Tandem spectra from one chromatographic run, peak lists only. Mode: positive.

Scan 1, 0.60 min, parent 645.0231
major: 201.0278	215.9753	269.0776	301.0191	310.9518	348.1069	365.9615	395.8056	400.9667	460.4127	473.4357	475.4665	483.9245	514.9268	526.4482	531.7721	539.9769	641.5166	645.0142.

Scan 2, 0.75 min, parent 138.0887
major: 138.0911. moderate: 124.9815. minor: 88.0707	116.0298	118.9181.

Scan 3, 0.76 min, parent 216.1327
major: 116.0683. moderate: 110.0564	137.9672	151.9326	195.1151	198.1196	200.1348	216.1310.

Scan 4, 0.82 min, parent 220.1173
major: 90.0524	220.1155. moderate: 184.0986	202.1051. minor: 90.9719	103.0790	113.0566	114.0622	114.0882	116.0335	118.0423	124.0731	130.9995	132.1032	136.0717	142.0876	143.0882	158.9633	178.1255	206.9933	214.9242	217.9771.

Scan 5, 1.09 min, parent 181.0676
major: 181.0703. moderate: 97.9677	138.0642	141.9561. minor: 81.9549	134.9158	138.9632	139.9576	162.9361.

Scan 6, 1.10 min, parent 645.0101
major: 237.9088	394.4149	477.8357	524.4026	546.0509	575.8731	580.0396	623.0267	645.0116. moderate: 81.0302	225.8111	299.0346	337.2049	501.7661	521.8661	557.1078	566.8995	616.5258	627.3643.

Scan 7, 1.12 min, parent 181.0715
major: 181.0700. moderate: 97.9637	138.0631	141.9575. minor: 84.9593	106.9371	109.9544	118.0641	138.0437	140.9624	163.0558	170.0498.

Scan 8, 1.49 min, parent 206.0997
major: 146.0580	188.0704. moderate: 159.0871. minor: 83.0811	115.0545	117.0482	118.0609	131.0639	131.9705	132.0769	142.0650	143.0728	144.0782	160.0909	166.8961	170.0581	177.9772	186.0363	188.0415	189.0690.

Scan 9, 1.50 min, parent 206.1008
major: 146.0594	188.0688. moderate: 143.0660	159.0890. minor: 118.0685	119.0666	130.0618	132.0830	140.9508	142.0643	144.0811	146.0376	147.0596	155.0557	160.9214	170.0537	170.9468	188.0420	189.0724	192.9005.

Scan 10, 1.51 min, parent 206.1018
major: 188.0700. moderate: 118.0642	146.0593	159.0877	189.0752. minor: 100.9310	116.0541	117.0727	129.9418	130.0593	132.0790	133.0797	142.0599	143.0717	144.0790	145.0864	147.0638	160.0925	170.0575	173.0276	192.9332.

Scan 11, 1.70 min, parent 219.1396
major: 158.1145	172.1307. moderate: 85.0987	148.0637	159.1232	186.9298	214.1743	217.1020. minor: 130.9994	133.9587	136.9254	217.1374.

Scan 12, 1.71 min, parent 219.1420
major: 158.1160	172.1323. moderate: 219.1422. minor: 88.0345	98.0939	116.0283	118.0764	128.9496	133.9157	134.0440	147.9427	173.0419	173.1323	177.0058	195.9412	197.1291	217.0996.

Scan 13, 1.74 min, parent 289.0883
major: 289.0862. moderate: 198.0458	201.8690	220.9744	231.0838. minor: 84.0434	84.9580	86.0971	125.9865	126.0873	131.0042	157.0529	165.0559	166.9333	174.9414	203.0524	227.1968	231.1190	237.0773	246.9944	247.0859	258.9504	269.1841	276.0367	283.1626.

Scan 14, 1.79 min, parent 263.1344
major: 261.1287. moderate: 263.1351. minor: 86.0945	180.8755	185.9904	198.9624	208.0272	209.0845	211.1061	226.8627	227.0408	229.9659	233.7840	238.8914	240.9953	244.8848.

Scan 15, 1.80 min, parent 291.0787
major: 289.0904	291.0809. moderate: 116.9562	132.0993	157.0697	159.0744	177.0491	203.0560	231.0790	244.1690. minor: 159.0332	190.8993	192.8620	205.0180	218.0442	222.0218	242.1625	249.0377	251.1290	267.0383	271.0967	288.6836	289.2107.

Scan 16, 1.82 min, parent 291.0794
major: 289.0875	291.0779. moderate: 159.0305	273.1657. minor: 115.0044	119.0592	125.9830	133.0119	138.0330	143.1135	153.0014	153.0239	160.0672	161.8882	170.1217	177.0430	205.0414	207.0646	209.0759	210.9600	221.0684	227.1012	239.0869	245.0109	268.0224	270.0328	273.0601	273.8865.

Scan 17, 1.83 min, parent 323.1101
major: 277.0930. moderate: 207.0513	233.0657. minor: 115.9513	130.0674	145.0155	163.0240	171.1288	189.0385	205.0424	209.0433	217.0641	231.0589	232.9434	233.2676	234.0673	245.9822	251.0757	277.0335	278.0973	279.1042	282.0607	283.8433	285.9631	294.0759	295.0938	303.7728	321.1521.

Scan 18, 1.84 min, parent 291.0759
major: 289.0893	291.0792. moderate: 177.0435	271.1025. minor: 114.0538	153.0564	158.9989	159.0782	160.9839	162.9233	182.0728	189.0405	195.0534	203.0200	203.0600	205.0110	207.0511	218.1134	221.0691	229.0238	231.0818	233.0704	246.1232	247.0215	265.0899	283.0583.

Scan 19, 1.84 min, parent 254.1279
major: 89.0581	103.0376	121.0834	133.0844	207.1213	239.1481. moderate: 87.0421	131.0668	147.0653	151.0960	177.1099	235.1225. minor: 90.0546	93.0712	119.0715	132.9949	134.0773	163.0318	168.8539	179.1156	191.0943	193.0808	193.8673	198.9289	208.1247	209.0980	227.1734	249.9341.

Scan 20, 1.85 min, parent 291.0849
major: 289.0877. moderate: 115.0051	161.0250	205.0171	289.0445. minor: 85.0265	114.0512	123.0406	132.0959	145.0749	165.0523	177.0467	183.0827	204.0039	207.9746	214.9637	222.0195	227.1933	231.0711	233.0194	237.9918	244.1690	248.9362	249.8772	256.1152	258.1399	265.0963	282.1409.

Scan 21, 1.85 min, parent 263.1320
major: 261.1292. minor: 84.9545	86.0954	117.0449	175.0471	227.8374	244.9344	245.0698	252.0272	257.2137	261.0917.

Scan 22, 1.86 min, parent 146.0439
major: 146.0408. moderate: 82.0147	113.0341	114.9665	117.0362	125.0291	126.0408. minor: 83.0462	100.9908	121.9624	124.9700	127.0059	128.9398	133.0310.

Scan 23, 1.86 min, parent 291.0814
major: 289.0869. moderate: 231.0843. minor: 107.0548	115.0044	133.0128	135.0494	136.9271	159.0319	163.0299	173.0836	177.0438	179.0242	187.0554	189.1170	195.0517	205.0061	208.9786	220.9132	225.1008	227.1963	231.0546	262.0529	268.8781	274.2152.

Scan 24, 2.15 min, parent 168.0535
major: 168.0530. moderate: 104.0306	126.0403	139.0500	146.0401. minor: 84.9577	95.0188	100.9881	102.9481	108.0294	125.9829	139.0726	142.9628	143.9865	148.0574	153.9917	155.0439	159.0312	160.9872	163.0236.

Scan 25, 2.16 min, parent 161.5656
major: 126.0446	139.0503	148.0547. moderate: 100.0269	100.9879	113.0359	117.0367	119.0011	125.0362	135.0465	143.0020	145.0186. minor: 84.9552	103.0201	104.0264	112.9870	114.0391	117.0651	124.9885	125.9138	137.9838	140.9323	144.8899	159.0333	159.9678.

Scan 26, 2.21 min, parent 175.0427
major: 175.0419. moderate: 146.0406	155.0443. minor: 111.0192	121.0210	133.0291	133.9224	151.9373	152.0184	152.9522.

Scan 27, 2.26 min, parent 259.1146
major: 259.1152. minor: 156.0465	169.0882	182.0564	207.0186	211.9198	241.1679	242.0635	257.1838.

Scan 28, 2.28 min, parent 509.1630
major: 509.1660. minor: 121.1003	125.0583	139.0845	151.0343	171.0594	177.1087	189.1280	195.0558	213.0728	225.0094	227.0322	276.0529	283.1054	299.6834	309.7961	312.6587	313.0720	316.0303	327.1076	327.1340	377.3745	384.0260	409.9168	447.0598	472.9694	491.7568	506.2375.

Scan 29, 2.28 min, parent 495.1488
major: 495.1468. moderate: 133.1069	493.1739. minor: 82.0656	111.0429	148.0573	164.9861	191.1181	196.9573	199.0433	210.8941	233.0645	249.0296	279.0644	293.0109	315.9653	316.9818	320.3728	322.0694	373.0776	375.2048	397.0193	457.0572	463.0972	491.1185	492.4756	493.1421	493.2217.

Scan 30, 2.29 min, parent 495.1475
major: 495.1471. moderate: 493.2342. minor: 131.0819	153.0306	158.0927	163.1100	164.0670	180.0384	184.9465	188.9322	192.0360	217.9421	233.0668	248.9391	274.1688	280.3383	280.9836	281.1112	283.1125	302.1999	309.8976	375.1974	376.2008	401.4946	429.6531	447.7546	478.0792	493.1706.

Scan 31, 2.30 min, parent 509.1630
major: 509.1610. moderate: 429.1757. minor: 125.0000	193.0446	195.0695	230.1168	233.9784	270.0184	271.0559	273.1157	276.2560	280.1299	281.1010	293.0645	309.1859	330.0917	330.1693	331.1706	343.1932	356.0972	386.9755	394.2097	395.0480	404.0836	404.2173	413.8388	428.1989	506.1541.

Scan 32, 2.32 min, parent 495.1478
major: 183.0768	495.1494. moderate: 287.0784	288.1202	479.1558	493.2250. minor: 136.9840	142.9960	152.0773	156.0813	198.0496	221.1339	225.7643	233.1413	276.8943	290.9623	301.0238	375.1913	382.7847	390.2481	395.8668	415.0202	422.6576	453.5388	453.8439	456.6546	492.1075	493.1110.

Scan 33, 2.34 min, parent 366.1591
major: 364.1663	366.1619. moderate: 189.0429	277.0942	347.1752	363.1594. minor: 120.0776	136.1077	140.0674	169.0858	171.0355	175.0602	180.1032	193.1010	227.0601	233.0490	237.1113	244.9538	261.1227	288.9301	307.0151	321.0764	321.1273	326.0922	327.8195	331.1998	337.1010	358.1663.

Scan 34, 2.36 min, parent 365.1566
major: 363.1616. moderate: 305.1557	365.1573. minor: 306.1599.

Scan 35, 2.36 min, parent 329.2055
major: 89.0579	133.0843	177.1106	327.2007. minor: 87.0418	90.0617	91.0648	131.0688	134.0881	135.0966	178.1147	195.1218	221.1365	222.1413	239.1477	240.1542	283.1723	309.1939	329.2092.

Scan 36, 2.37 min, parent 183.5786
major: 126.0410	139.0503	145.0146	161.0629. moderate: 97.9671	141.9579	148.0561	159.9682	163.0263	174.0736. minor: 82.9796	83.9816	87.0454	109.0268	115.9801	117.0332	135.0428	138.0472	147.0429	152.0519	179.9939	181.0389.

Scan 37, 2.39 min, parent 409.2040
major: 391.1958	409.2050. moderate: 407.1886. minor: 116.0726	122.0592	132.0755	133.0866	148.1054	182.0010	184.0771	188.0636	207.0741	217.0072	219.0390	222.0228	233.0659	236.0896	237.8559	249.0419	259.0710	277.0974	301.0865	316.0809	349.1420	351.0738	365.1518	370.0443	392.2010.

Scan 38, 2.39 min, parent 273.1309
major: 273.1309. minor: 132.0998	151.0469	154.9364	161.1194	168.0034	174.1120	188.9963	194.9424	217.0126	243.0149	254.2383	268.9304.

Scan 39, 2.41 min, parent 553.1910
major: 553.1893. minor: 137.1330	150.0543	151.0293	156.0755	175.1007	225.0031	230.1131	236.9776	239.0902	240.0479	257.0841	304.9268	328.2027	347.1754	371.0232	371.2245	376.2161	387.0085	387.9616	420.9495	452.0443	453.2022	469.2403	473.1945	505.0521	526.0701	533.0995.

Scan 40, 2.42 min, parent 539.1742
major: 539.1722. minor: 112.0872	124.9889	141.0606	146.9756	149.1354	153.0432	156.0217	189.1100	200.0827	202.9873	241.0664	250.9563	251.9038	252.9513	254.9570	277.1363	288.1422	289.0982	312.9319	341.2115	356.8072	418.9846	419.2238	452.9386	454.9333	536.7328	537.1945.

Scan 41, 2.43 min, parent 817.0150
major: 419.0024	421.0014. moderate: 416.9951	420.0035	422.0035	422.9969. minor: 158.9974	163.0134	170.9949	198.9925	201.0031	217.9858	221.0170	228.9832	238.9828	240.9817	290.9875	308.9989	325.9879	326.9803	328.9796	415.9998	417.4964	417.9925	418.4995	420.9235	424.0017	472.9367.

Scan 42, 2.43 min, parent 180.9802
major: 76.9777	180.9807. moderate: 81.0317	98.9969	109.0295	127.0362	135.0774	145.0008	162.9711. minor: 84.0777	88.9487	101.0156	113.9648	117.0091	121.1006	133.0022	134.9642	163.0167.

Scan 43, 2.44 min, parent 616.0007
major: 415.9915	416.9974	417.4958	417.9917. moderate: 85.0274	163.0138	165.0093	170.9953	182.9939	198.9861	200.9885	201.0062	217.9863	219.0131	236.9751	290.9935	292.9871	309.0068	317.0001	326.9836	416.4975	418.4840	418.9871	419.9943	472.9339. minor: 127.0376	314.9705	328.9712.

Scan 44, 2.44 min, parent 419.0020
major: 419.0028. moderate: 127.0359	163.0152	182.9965	200.9991	221.0158	238.9842	309.0008	326.9785	327.9804. minor: 85.0258	97.0274	121.0043	145.0040	147.0004	158.9951	165.0107	198.9921	202.9806	218.9723	219.0158	227.9902	236.9763	309.9968	311.0006	318.0077	319.0000	328.9817.

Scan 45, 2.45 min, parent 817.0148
major: 419.0025	421.0004. moderate: 416.9948	420.0061	422.0043	422.9977. minor: 163.0140	182.9964	198.9903	200.9968	221.0161	223.0129	238.9828	240.9818	317.0032	318.0014	327.9856	415.9951	417.4999	417.9926	418.5003	424.0059	424.9943	472.9471	616.0046	617.0057	617.5074	617.9982.

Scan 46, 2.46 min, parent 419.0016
major: 419.0016. moderate: 145.0026	165.0107	200.9887	221.0193	236.9737	238.9821	318.0013. minor: 85.0266	109.0302	127.0377	163.0141	182.9966	198.9921	219.0108	220.9715	227.9892	228.9904	235.9769	240.9800	272.9583	290.9911	308.9987	318.9969	326.9783	327.9817	328.9743	416.9928.

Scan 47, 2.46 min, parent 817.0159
major: 419.0026	421.0007. moderate: 416.9954	420.0052	422.0032	422.9982. minor: 127.0363	163.0176	182.9900	198.9903	201.0082	203.0054	221.0181	223.0138	238.9848	240.9811	272.9574	276.9982	308.9973	325.9848	326.9704	415.9904	417.9901	418.5001	419.4984	424.0019	424.9953	615.9958.

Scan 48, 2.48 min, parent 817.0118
major: 419.0009	420.9996. moderate: 221.0173	238.9851	416.9973	417.9965	420.0083	422.9944. minor: 85.0259	156.0087	163.0092	165.0129	198.9980	218.9837	222.9980	223.0134	226.9937	308.9972	327.9786	342.9388	415.9926	417.4991	422.0072	424.4925	438.9801	447.2343	470.9314	617.9984.

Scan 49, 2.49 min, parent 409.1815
major: 407.1878	409.1824. moderate: 349.1855. minor: 183.0777	205.0984	213.0744	251.0765	277.0964	348.1306	365.1509	390.0779.

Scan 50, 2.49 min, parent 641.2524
major: 371.2267. moderate: 89.0578	133.0848	156.0102	177.1102	271.0297	372.2298. minor: 87.0414	134.0883	157.0112	178.1162	221.1393	265.1620	272.0318	273.0266	283.1730	327.2018	373.2259.

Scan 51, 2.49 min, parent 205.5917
major: 139.0497	145.0152	161.0634	183.0766	189.0420. moderate: 126.0419	163.0277. minor: 100.9913	111.1348	117.0365	127.0406	143.0020	148.0561	149.0139	149.1394	152.0631	155.0459	166.0207	181.0472	197.9554.

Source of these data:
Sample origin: Homo sapiens
Instrument: maXis impact HD
Study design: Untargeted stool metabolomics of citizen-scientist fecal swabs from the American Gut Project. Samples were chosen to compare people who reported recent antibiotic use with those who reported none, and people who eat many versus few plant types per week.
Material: stool (fecal swab)
Extract: 90% ethanol-water
Method: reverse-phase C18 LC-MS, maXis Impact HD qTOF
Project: American Gut Phase 1 - Metabolomics
